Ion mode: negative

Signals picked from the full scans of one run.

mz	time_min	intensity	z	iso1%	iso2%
1363.051	1.51	2.3e2	-	-	-
1118.031	1.51	2.1e2	1	54	52
669.991	1.51	2.1e2	-	-	-
755.948	1.51	1.8e2	-	-	-
1800.103	1.51	1.7e2	1	73	-
671.989	1.51	1.6e2	-	-	-
1310.142	1.51	1.5e2	-	-	-
1803.106	1.51	1.4e2	-	-	-
927.999	1.51	1.4e2	-	-	-
388.040	1.51	1.3e2	-	-	-
438.812	1.51	1.2e2	-	-	-
752.952	1.51	1.2e2	-	-	-
760.032	1.51	1.1e2	-	-	-
762.042	1.51	1.1e2	-	-	-
895.064	1.51	1.1e2	-	-	-
764.036	1.51	9.1e1	-	-	-
997.971	1.51	9.0e1	-	-	-
842.004	1.51	8.2e1	-	-	-
436.801	1.51	6.7e1	-	-	-
439.817	1.51	5.7e1	-	-	-
586.922	1.51	4.5e1	-	-	-
756.942	1.51	4.3e1	-	-	-
437.252	1.51	3.9e1	-	-	-
436.539	1.53	3.0e3	-	-	-
436.365	1.53	1.6e3	1	37	-
873.090	1.53	1.4e3	1	31	36
372.039	1.53	1.4e3	1	20	17
1366.057	1.53	1.3e3	1	49	82
437.549	1.53	6.7e2	1	13	-
516.001	1.53	6.3e2	1	18	-
911.044	1.53	4.3e2	1	37	41
1364.055	1.53	3.4e2	1	63	-
421.018	1.53	2.0e2	-	-	-
434.027	1.53	1.9e2	-	-	-
438.389	1.53	1.8e2	-	-	-
178.017	1.53	1.6e2	-	-	-
1000.969	1.53	1.5e2	1	44	-
437.809	1.53	1.5e2	-	-	-
290.984	1.53	1.3e2	-	-	-
921.011	1.53	1.3e2	1	82	89
